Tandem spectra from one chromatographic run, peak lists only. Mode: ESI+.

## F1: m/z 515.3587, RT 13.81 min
1. 121.064[54]
2. 133.085[56]
3. 157.104[30]
4. 177.106[41]
5. 209.115[43]
6. 233.191[39]
7. 256.066[24]
8. 277.210[30]
9. 284.823[31]
10. 321.245[43]
11. 359.209[39]
12. 403.215[26]
13. 407.206[29]
14. 427.295[23]
15. 452.778[85]
16. 471.320[48]
17. 505.772[25]
18. 506.299[26]
19. 508.847[100]
20. 509.333[32]
21. 511.307[37]
22. 515.366[68]

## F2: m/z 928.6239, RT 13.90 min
1. 89.056[14]
2. 134.094[8]
3. 147.083[7]
4. 155.068[7]
5. 165.088[8]
6. 223.030[7]
7. 233.187[21]
8. 235.160[7]
9. 277.211[11]
10. 278.219[17]
11. 452.837[7]
12. 500.821[7]
13. 542.190[7]
14. 625.399[13]
15. 669.428[8]
16. 757.471[93]
17. 758.475[35]
18. 801.492[8]
19. 802.511[12]
20. 911.592[10]
21. 926.618[8]
22. 928.624[100]

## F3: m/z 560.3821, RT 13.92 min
1. 87.045[12]
2. 121.065[22]
3. 133.089[19]
4. 175.100[12]
5. 177.110[38]
6. 209.114[13]
7. 221.137[15]
8. 233.188[19]
9. 265.170[18]
10. 271.150[13]
11. 276.154[14]
12. 277.214[36]
13. 315.230[14]
14. 321.253[15]
15. 363.189[18]
16. 388.250[13]
17. 403.228[14]
18. 447.251[38]
19. 493.310[39]
20. 545.355[13]
21. 558.322[14]
22. 560.379[100]

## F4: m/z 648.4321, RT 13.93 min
1. 89.057[13]
2. 90.981[19]
3. 133.086[45]
4. 133.120[14]
5. 135.120[12]
6. 178.111[15]
7. 233.195[12]
8. 244.164[11]
9. 267.842[13]
10. 345.739[10]
11. 360.751[12]
12. 438.292[11]
13. 481.267[15]
14. 566.848[13]
15. 581.365[86]
16. 582.371[12]
17. 633.405[12]
18. 644.493[15]
19. 645.369[12]
20. 645.499[37]
21. 646.439[13]
22. 648.439[100]

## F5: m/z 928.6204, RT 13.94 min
1. 89.059[11]
2. 149.094[5]
3. 175.100[6]
4. 207.023[4]
5. 233.191[21]
6. 277.215[17]
7. 284.789[5]
8. 302.206[4]
9. 525.290[5]
10. 627.413[5]
11. 669.432[5]
12. 757.473[46]
13. 758.469[31]
14. 758.526[4]
15. 759.487[6]
16. 767.776[4]
17. 797.937[5]
18. 801.491[6]
19. 802.505[7]
20. 911.608[5]
21. 912.614[4]
22. 928.618[100]

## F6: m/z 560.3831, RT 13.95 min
1. 87.040[10]
2. 133.085[34]
3. 190.905[16]
4. 199.099[12]
5. 200.959[12]
6. 206.908[11]
7. 211.135[14]
8. 223.018[14]
9. 233.189[18]
10. 277.216[14]
11. 282.180[14]
12. 336.840[10]
13. 356.077[9]
14. 365.112[12]
15. 447.258[15]
16. 493.319[39]
17. 494.313[9]
18. 495.235[17]
19. 499.775[17]
20. 529.291[11]
21. 547.337[14]
22. 560.377[100]

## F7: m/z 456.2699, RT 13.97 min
1. 89.062[9]
2. 158.961[5]
3. 166.091[21]
4. 168.040[5]
5. 175.929[5]
6. 203.120[6]
7. 215.090[5]
8. 216.917[5]
9. 217.962[6]
10. 252.842[5]
11. 267.144[5]
12. 273.137[6]
13. 276.153[8]
14. 389.217[35]
15. 389.709[7]
16. 392.921[6]
17. 445.291[8]
18. 445.781[8]
19. 451.232[8]
20. 453.208[10]
21. 454.137[8]
22. 456.268[100]

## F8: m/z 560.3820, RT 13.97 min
1. 80.053[15]
2. 80.947[13]
3. 89.059[34]
4. 122.052[16]
5. 151.095[13]
6. 165.094[16]
7. 177.113[27]
8. 209.114[23]
9. 233.182[12]
10. 265.162[12]
11. 277.211[23]
12. 403.228[13]
13. 447.263[14]
14. 449.205[12]
15. 456.265[14]
16. 493.312[19]
17. 501.271[12]
18. 539.286[13]
19. 552.862[16]
20. 553.370[17]
21. 558.329[12]
22. 560.377[100]

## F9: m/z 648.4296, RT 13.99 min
1. 102.065[15]
2. 121.066[12]
3. 133.084[31]
4. 177.111[14]
5. 217.097[14]
6. 233.188[50]
7. 235.985[11]
8. 259.237[11]
9. 265.966[12]
10. 277.212[20]
11. 309.718[12]
12. 317.220[11]
13. 321.245[16]
14. 478.779[21]
15. 581.370[88]
16. 582.365[17]
17. 584.209[12]
18. 587.530[12]
19. 640.910[15]
20. 643.396[14]
21. 645.367[28]
22. 648.432[100]

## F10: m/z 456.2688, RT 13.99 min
1. 90.975[7]
2. 121.070[11]
3. 175.094[4]
4. 183.105[7]
5. 184.899[5]
6. 188.101[4]
7. 204.918[5]
8. 226.949[4]
9. 277.220[7]
10. 286.931[4]
11. 288.946[6]
12. 298.159[3]
13. 304.198[6]
14. 304.702[4]
15. 389.125[4]
16. 389.218[5]
17. 437.230[5]
18. 445.277[14]
19. 451.282[5]
20. 454.204[6]
21. 454.299[4]
22. 456.272[100]

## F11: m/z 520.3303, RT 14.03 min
1. 89.058[70]
2. 118.080[29]
3. 133.087[56]
4. 177.115[62]
5. 197.120[32]
6. 210.116[64]
7. 224.129[31]
8. 232.129[27]
9. 272.167[27]
10. 276.164[31]
11. 298.170[64]
12. 326.212[54]
13. 351.035[28]
14. 388.871[25]
15. 407.202[31]
16. 500.319[25]
17. 503.304[32]
18. 511.317[36]
19. 511.833[51]
20. 517.651[31]
21. 518.360[78]
22. 520.323[100]

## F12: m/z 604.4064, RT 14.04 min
1. 90.974[14]
2. 121.068[21]
3. 133.085[54]
4. 147.081[30]
5. 165.093[24]
6. 177.111[47]
7. 184.888[17]
8. 199.127[13]
9. 217.164[17]
10. 233.192[20]
11. 265.152[13]
12. 277.218[53]
13. 359.203[17]
14. 437.245[17]
15. 457.277[15]
16. 501.286[16]
17. 537.343[90]
18. 538.220[14]
19. 538.336[23]
20. 543.311[20]
21. 596.894[36]
22. 604.414[100]

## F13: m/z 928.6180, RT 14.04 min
1. 89.059[15]
2. 133.085[27]
3. 233.189[15]
4. 285.010[21]
5. 299.060[24]
6. 300.055[13]
7. 301.067[15]
8. 355.072[29]
9. 356.067[32]
10. 359.025[21]
11. 371.102[26]
12. 372.099[12]
13. 373.105[20]
14. 429.089[13]
15. 446.124[14]
16. 625.377[16]
17. 757.467[77]
18. 758.474[29]
19. 759.466[24]
20. 801.494[19]
21. 911.630[14]
22. 928.623[100]

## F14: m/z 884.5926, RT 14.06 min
1. 89.062[13]
2. 121.064[4]
3. 147.079[10]
4. 155.068[3]
5. 170.085[3]
6. 175.097[3]
7. 177.109[14]
8. 207.133[5]
9. 233.189[11]
10. 259.202[3]
11. 277.215[14]
12. 463.242[4]
13. 713.448[31]
14. 714.444[5]
15. 715.442[3]
16. 715.461[3]
17. 757.477[4]
18. 763.465[3]
19. 845.520[3]
20. 867.562[13]
21. 868.580[5]
22. 884.601[100]

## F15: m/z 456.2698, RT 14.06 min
1. 80.947[6]
2. 144.077[11]
3. 158.964[5]
4. 175.095[5]
5. 188.099[5]
6. 195.966[4]
7. 209.113[5]
8. 248.210[5]
9. 262.138[5]
10. 271.149[5]
11. 277.223[4]
12. 301.158[10]
13. 304.202[4]
14. 305.169[4]
15. 332.184[5]
16. 389.219[6]
17. 389.720[6]
18. 397.998[4]
19. 424.263[4]
20. 445.267[6]
21. 453.780[6]
22. 456.273[100]

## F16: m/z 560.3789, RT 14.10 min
1. 89.060[37]
2. 90.977[21]
3. 91.054[16]
4. 94.074[17]
5. 121.062[21]
6. 139.121[22]
7. 163.112[24]
8. 166.092[19]
9. 177.111[32]
10. 199.097[16]
11. 199.129[18]
12. 221.136[27]
13. 226.940[24]
14. 250.139[17]
15. 254.989[18]
16. 277.216[51]
17. 305.132[17]
18. 447.262[17]
19. 493.313[17]
20. 518.246[17]
21. 558.333[17]
22. 560.381[100]

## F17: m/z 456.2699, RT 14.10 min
1. 121.059[6]
2. 133.080[7]
3. 147.089[10]
4. 166.096[16]
5. 204.106[5]
6. 221.139[5]
7. 233.187[10]
8. 248.133[6]
9. 254.980[6]
10. 277.216[5]
11. 292.156[5]
12. 363.171[7]
13. 389.213[8]
14. 393.027[5]
15. 407.219[14]
16. 408.207[9]
17. 415.254[5]
18. 439.242[5]
19. 443.272[6]
20. 445.280[16]
21. 454.291[8]
22. 456.269[100]

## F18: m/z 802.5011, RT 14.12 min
1. 127.036[2]
2. 162.996[2]
3. 199.094[1]
4. 243.117[2]
5. 262.104[1]
6. 271.153[3]
7. 279.228[2]
8. 375.201[3]
9. 391.196[4]
10. 419.232[2]
11. 435.216[1]
12. 463.252[2]
13. 551.305[2]
14. 669.417[5]
15. 670.425[3]
16. 729.399[3]
17. 781.523[2]
18. 798.554[6]
19. 799.403[1]
20. 799.555[2]
21. 800.333[1]
22. 802.500[100]

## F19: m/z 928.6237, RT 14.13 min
1. 89.059[13]
2. 117.068[6]
3. 131.065[5]
4. 133.086[6]
5. 177.110[9]
6. 233.186[14]
7. 259.201[5]
8. 277.213[12]
9. 311.296[64]
10. 312.302[10]
11. 669.418[7]
12. 714.443[5]
13. 715.475[5]
14. 757.468[50]
15. 758.469[24]
16. 801.489[7]
17. 802.489[9]
18. 845.516[6]
19. 886.650[5]
20. 911.588[6]
21. 912.606[10]
22. 928.621[100]

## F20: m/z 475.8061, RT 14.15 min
1. 89.060[100]
2. 121.065[18]
3. 133.075[22]
4. 133.094[19]
5. 147.077[16]
6. 150.071[16]
7. 165.091[16]
8. 166.086[17]
9. 174.082[18]
10. 177.115[32]
11. 188.105[28]
12. 287.185[17]
13. 321.251[17]
14. 407.201[22]
15. 411.743[21]
16. 450.275[16]
17. 456.809[16]
18. 459.279[64]
19. 460.286[20]
20. 467.782[44]
21. 468.289[17]
22. 473.331[24]

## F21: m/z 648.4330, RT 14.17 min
1. 87.051[8]
2. 133.086[7]
3. 147.080[7]
4. 177.110[14]
5. 214.144[6]
6. 216.917[5]
7. 233.179[8]
8. 235.025[6]
9. 254.953[9]
10. 277.216[8]
11. 306.944[10]
12. 363.191[7]
13. 375.160[6]
14. 447.928[7]
15. 448.145[6]
16. 531.331[6]
17. 567.831[6]
18. 581.363[35]
19. 582.376[14]
20. 591.507[6]
21. 611.038[7]
22. 648.428[100]

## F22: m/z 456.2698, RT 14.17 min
1. 89.061[17]
2. 90.979[7]
3. 113.130[6]
4. 166.080[6]
5. 204.922[9]
6. 232.101[7]
7. 233.184[7]
8. 248.133[7]
9. 278.220[10]
10. 315.174[10]
11. 318.114[7]
12. 322.981[6]
13. 326.198[9]
14. 389.209[10]
15. 389.247[9]
16. 398.219[6]
17. 407.220[7]
18. 408.207[7]
19. 437.344[6]
20. 453.217[9]
21. 454.211[10]
22. 456.270[100]

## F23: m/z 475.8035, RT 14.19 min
1. 89.057[51]
2. 121.054[31]
3. 133.085[33]
4. 166.089[25]
5. 177.108[35]
6. 210.116[31]
7. 221.141[23]
8. 232.127[38]
9. 239.140[25]
10. 274.181[23]
11. 277.189[23]
12. 277.217[31]
13. 408.748[57]
14. 411.233[68]
15. 459.287[100]
16. 460.289[30]
17. 464.801[42]
18. 465.306[45]
19. 465.903[27]
20. 467.297[36]
21. 473.825[26]
22. 475.811[38]

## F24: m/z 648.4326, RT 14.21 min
1. 87.046[10]
2. 89.059[16]
3. 117.062[10]
4. 121.070[11]
5. 145.063[9]
6. 226.937[9]
7. 233.188[24]
8. 253.075[8]
9. 254.137[11]
10. 277.211[19]
11. 286.985[9]
12. 348.878[9]
13. 409.270[11]
14. 491.287[14]
15. 535.311[9]
16. 566.360[9]
17. 581.361[100]
18. 582.369[32]
19. 588.858[16]
20. 640.921[9]
21. 645.371[13]
22. 648.431[92]

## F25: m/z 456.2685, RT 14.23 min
1. 82.946[4]
2. 165.090[6]
3. 166.087[10]
4. 177.111[6]
5. 209.114[4]
6. 211.801[4]
7. 218.918[7]
8. 222.987[4]
9. 227.969[4]
10. 229.095[5]
11. 249.149[4]
12. 255.126[4]
13. 270.148[6]
14. 277.198[4]
15. 278.204[5]
16. 282.182[10]
17. 389.218[19]
18. 407.207[5]
19. 423.271[4]
20. 445.266[6]
21. 454.188[4]
22. 456.267[100]

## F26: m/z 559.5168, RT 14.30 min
1. 89.061[3]
2. 132.995[1]
3. 133.085[2]
4. 135.113[1]
5. 163.002[2]
6. 177.105[4]
7. 195.962[1]
8. 209.117[2]
9. 233.190[2]
10. 253.146[1]
11. 277.217[2]
12. 278.225[1]
13. 407.199[1]
14. 421.234[2]
15. 493.317[2]
16. 496.778[1]
17. 515.361[2]
18. 522.808[2]
19. 545.362[2]
20. 557.439[2]
21. 557.836[1]
22. 559.518[100]

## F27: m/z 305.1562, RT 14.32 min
1. 90.986[3]
2. 91.054[2]
3. 143.111[3]
4. 231.081[2]
5. 235.137[2]
6. 303.110[2]
7. 303.143[7]
8. 305.156[100]

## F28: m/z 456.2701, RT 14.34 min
1. 89.060[19]
2. 90.970[7]
3. 113.136[13]
4. 133.086[8]
5. 149.104[10]
6. 166.092[11]
7. 188.111[8]
8. 253.051[7]
9. 271.157[7]
10. 304.185[8]
11. 320.865[7]
12. 326.204[8]
13. 352.972[7]
14. 389.208[22]
15. 389.719[8]
16. 392.745[9]
17. 395.177[7]
18. 407.212[8]
19. 435.232[8]
20. 445.299[6]
21. 453.788[7]
22. 456.272[100]

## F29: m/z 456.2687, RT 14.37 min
1. 82.942[7]
2. 89.059[8]
3. 119.093[7]
4. 121.099[14]
5. 133.077[7]
6. 166.088[8]
7. 180.962[10]
8. 188.103[10]
9. 205.110[7]
10. 233.192[21]
11. 254.144[7]
12. 300.819[8]
13. 307.150[7]
14. 375.195[9]
15. 389.208[14]
16. 389.709[7]
17. 441.344[9]
18. 451.924[8]
19. 453.314[13]
20. 453.774[8]
21. 454.249[10]
22. 456.265[100]

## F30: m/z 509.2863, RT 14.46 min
1. 82.941[5]
2. 85.998[5]
3. 90.970[5]
4. 133.086[4]
5. 158.962[5]
6. 162.996[6]
7. 175.039[4]
8. 218.917[4]
9. 221.146[6]
10. 256.964[4]
11. 291.165[6]
12. 295.893[6]
13. 306.919[4]
14. 326.946[4]
15. 339.207[4]
16. 345.283[6]
17. 370.182[6]
18. 370.237[4]
19. 466.870[4]
20. 507.236[7]
21. 507.294[49]
22. 509.292[100]

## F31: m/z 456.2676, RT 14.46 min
1. 121.066[11]
2. 163.108[6]
3. 188.102[6]
4. 220.964[9]
5. 232.138[5]
6. 276.152[5]
7. 277.072[8]
8. 277.220[7]
9. 287.152[5]
10. 320.662[6]
11. 326.205[6]
12. 332.176[6]
13. 389.223[13]
14. 389.723[14]
15. 445.276[13]
16. 445.763[8]
17. 445.809[5]
18. 451.233[6]
19. 453.214[6]
20. 454.219[9]
21. 454.298[8]
22. 456.268[100]

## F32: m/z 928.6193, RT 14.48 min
1. 89.059[7]
2. 133.084[5]
3. 147.078[6]
4. 163.108[7]
5. 221.142[4]
6. 233.189[6]
7. 277.213[17]
8. 311.292[5]
9. 317.877[4]
10. 457.171[4]
11. 630.977[5]
12. 658.935[4]
13. 669.422[8]
14. 670.402[5]
15. 713.444[8]
16. 757.480[16]
17. 757.539[4]
18. 758.490[6]
19. 815.433[5]
20. 861.463[10]
21. 911.578[7]
22. 928.618[100]

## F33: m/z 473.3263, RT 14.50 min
1. 89.060[49]
2. 121.065[92]
3. 133.083[94]
4. 165.093[86]
5. 218.919[26]
6. 221.140[26]
7. 233.188[30]
8. 277.216[72]
9. 283.175[34]
10. 315.181[34]
11. 359.204[37]
12. 363.186[39]
13. 408.755[100]
14. 411.225[87]
15. 459.298[61]
16. 460.286[53]
17. 464.815[61]
18. 465.313[63]
19. 467.298[36]
20. 467.791[39]
21. 471.327[55]
22. 473.333[38]

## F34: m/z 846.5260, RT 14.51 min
1. 226.948[4]
2. 243.118[3]
3. 260.152[2]
4. 271.146[3]
5. 278.216[3]
6. 315.193[3]
7. 391.196[3]
8. 523.264[4]
9. 551.295[3]
10. 581.366[5]
11. 610.841[2]
12. 713.439[8]
13. 714.409[3]
14. 714.450[3]
15. 757.460[3]
16. 773.425[3]
17. 825.531[4]
18. 842.570[12]
19. 842.682[3]
20. 843.492[3]
21. 843.577[6]
22. 846.527[100]

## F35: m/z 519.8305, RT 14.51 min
1. 89.059[84]
2. 133.085[48]
3. 144.076[45]
4. 165.091[55]
5. 176.096[44]
6. 177.114[100]
7. 188.103[50]
8. 209.116[37]
9. 210.117[42]
10. 216.923[50]
11. 221.137[42]
12. 233.193[36]
13. 277.207[38]
14. 444.798[37]
15. 455.263[51]
16. 503.299[60]
17. 508.836[59]
18. 511.316[65]
19. 512.289[39]
20. 517.300[43]
21. 517.347[63]
22. 519.825[91]

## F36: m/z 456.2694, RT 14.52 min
1. 89.059[6]
2. 133.082[10]
3. 166.092[6]
4. 188.102[6]
5. 204.104[3]
6. 226.119[5]
7. 232.094[4]
8. 233.189[6]
9. 242.853[4]
10. 254.136[6]
11. 260.165[3]
12. 277.215[7]
13. 320.904[5]
14. 328.214[4]
15. 363.167[4]
16. 389.205[5]
17. 407.205[3]
18. 445.470[3]
19. 445.796[6]
20. 451.227[3]
21. 453.794[12]
22. 456.269[100]

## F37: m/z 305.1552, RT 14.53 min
1. 91.054[7]
2. 167.994[3]
3. 170.031[3]
4. 212.233[2]
5. 216.143[4]
6. 260.872[2]
7. 303.146[4]
8. 303.219[3]
9. 305.157[100]

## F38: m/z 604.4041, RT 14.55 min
1. 87.047[14]
2. 89.058[29]
3. 133.087[38]
4. 147.072[10]
5. 163.108[11]
6. 177.111[13]
7. 186.118[9]
8. 200.951[15]
9. 226.954[12]
10. 233.195[27]
11. 239.151[11]
12. 260.210[12]
13. 278.219[12]
14. 291.904[10]
15. 331.178[12]
16. 349.180[9]
17. 537.330[10]
18. 573.337[12]
19. 591.364[20]
20. 593.844[14]
21. 602.343[11]
22. 604.400[100]

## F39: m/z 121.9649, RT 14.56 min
1. 102.493[6]
2. 121.965[100]

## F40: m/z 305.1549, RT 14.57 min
1. 167.994[5]
2. 212.238[10]
3. 215.120[4]
4. 241.967[2]
5. 303.159[8]
6. 305.155[100]

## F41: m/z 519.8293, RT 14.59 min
1. 87.046[25]
2. 89.061[42]
3. 133.085[100]
4. 165.091[52]
5. 177.108[38]
6. 209.115[26]
7. 221.137[54]
8. 223.145[26]
9. 259.212[27]
10. 277.214[27]
11. 295.686[27]
12. 326.207[30]
13. 345.741[31]
14. 415.248[28]
15. 452.789[49]
16. 453.270[34]
17. 455.257[71]
18. 503.306[88]
19. 508.844[35]
20. 511.318[80]
21. 516.779[37]
22. 517.278[49]

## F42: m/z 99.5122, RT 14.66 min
1. 74.937[6]
2. 83.993[8]
3. 88.007[14]
4. 89.001[25]
5. 94.940[8]
6. 97.010[100]
7. 97.076[9]
8. 98.006[18]

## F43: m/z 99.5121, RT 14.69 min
1. 74.937[5]
2. 88.005[35]
3. 88.986[8]
4. 92.947[12]
5. 93.953[4]
6. 94.946[7]
7. 96.008[7]
8. 97.009[100]
9. 98.007[31]

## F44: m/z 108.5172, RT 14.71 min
1. 77.997[11]
2. 87.004[100]
3. 94.016[27]
4. 96.008[97]
5. 97.010[57]
6. 98.013[31]
7. 99.015[21]
8. 99.945[16]
9. 106.030[18]

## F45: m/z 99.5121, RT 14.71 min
1. 87.005[16]
2. 88.005[27]
3. 88.997[5]
4. 96.010[27]
5. 97.009[100]
6. 98.007[12]

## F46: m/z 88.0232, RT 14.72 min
1. 78.007[49]
2. 86.006[100]

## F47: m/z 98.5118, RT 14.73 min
1. 77.999[9]
2. 87.004[100]
3. 88.004[6]
4. 96.009[82]
5. 97.010[43]

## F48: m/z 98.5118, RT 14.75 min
1. 77.999[7]
2. 87.004[78]
3. 95.011[5]
4. 96.009[100]
5. 97.010[14]

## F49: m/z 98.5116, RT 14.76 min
1. 77.993[4]
2. 87.004[100]
3. 88.024[4]
4. 90.945[5]
5. 95.011[7]
6. 96.009[89]

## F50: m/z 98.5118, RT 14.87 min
1. 77.998[6]
2. 87.004[100]
3. 96.009[69]

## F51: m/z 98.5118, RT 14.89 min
1. 77.998[3]
2. 87.004[98]
3. 95.012[8]
4. 96.009[100]

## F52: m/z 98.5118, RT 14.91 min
1. 77.999[3]
2. 87.004[100]
3. 90.948[4]
4. 96.009[69]

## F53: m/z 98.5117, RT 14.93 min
1. 86.006[7]
2. 87.004[100]
3. 90.948[4]
4. 96.009[78]

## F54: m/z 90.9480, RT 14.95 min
1. 86.008[11]
2. 87.004[100]
3. 89.006[7]
4. 90.947[34]

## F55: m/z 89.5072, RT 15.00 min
1. 87.005[100]
2. 87.028[7]
3. 88.003[10]

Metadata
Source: Citrus sinensis
Acquired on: maXis 4G
Sample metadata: material: leaf; extract: ethanol (100%)
Study: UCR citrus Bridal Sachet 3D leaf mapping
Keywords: citrus, orange, HLB, greening, leaf
